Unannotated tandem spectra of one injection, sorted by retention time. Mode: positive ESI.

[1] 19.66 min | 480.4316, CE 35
146.9787 4
165.0473 18
182.0976 100

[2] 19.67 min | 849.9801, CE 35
669.4053 100

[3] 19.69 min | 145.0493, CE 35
98.9231 26
126.8795 100

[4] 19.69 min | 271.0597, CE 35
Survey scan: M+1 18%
96.9737 4
118.9618 8
120.9134 7
144.9963 11
147.0457 5
152.9206 100
163.0722 7
193.2281 4
202.9397 47
211.1364 4
224.9597 27
227.0416 6
229.0292 35
230.0218 38
235.2006 5
240.8819 5
242.1707 4
243.2653 12
249.7933 5
252.2487 14
253.1053 35

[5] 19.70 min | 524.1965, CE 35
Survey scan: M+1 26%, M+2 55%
182.1075 100
182.9741 33
184.0379 19
229.2435 12
244.0546 5
304.1294 7
305.7208 4
332.2189 5
350.1242 12
379.8964 7
397.1958 16
428.1431 10
442.1982 5
480.9926 10
488.2296 5
507.6796 5
508.3334 4

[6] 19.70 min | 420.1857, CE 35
136.0010 7
164.9786 12
181.9836 100

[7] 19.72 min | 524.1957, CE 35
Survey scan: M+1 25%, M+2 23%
165.0857 16
182.0934 100
183.2053 7
184.0667 13
321.2417 6
334.2792 8
346.0019 15
350.0195 43
352.2115 8
382.2154 9
392.2101 5
397.1182 6
398.1146 13
410.3091 9
428.0201 7
437.8170 4
446.3293 5
508.1828 13
516.7317 10

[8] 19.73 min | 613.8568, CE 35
361.0607 37
432.4774 66
470.1071 48
484.1396 92
592.4107 85
596.2946 100
597.3103 23

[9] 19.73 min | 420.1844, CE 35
136.1120 10
165.1041 15
181.9810 100

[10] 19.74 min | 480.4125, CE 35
164.9995 21
181.9826 100

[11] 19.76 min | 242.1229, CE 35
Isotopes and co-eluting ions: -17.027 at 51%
83.9391 5
128.0340 9
130.0598 6
178.0332 5
183.1381 29
196.0565 44
197.1354 15
200.1461 10
201.0410 4
207.0388 5
214.0904 16
223.9712 100
225.0126 24

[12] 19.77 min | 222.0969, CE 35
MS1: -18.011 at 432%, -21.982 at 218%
117.9644 4
151.9136 53
157.9653 4
161.9352 7
162.9596 6
176.1568 15
177.9744 4
181.1122 12
186.8548 44
194.0393 21
203.9881 100
204.8860 33
213.0874 8

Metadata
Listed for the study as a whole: Petroselinum crispum, blank sample
Acquired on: LTQ-FT (Thermo Fisher Scientific)
Sample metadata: organism: Petroselinum crispum; treatment: greenhouse grown; tissue: shoot
Project: LC-MS analysis of parsley
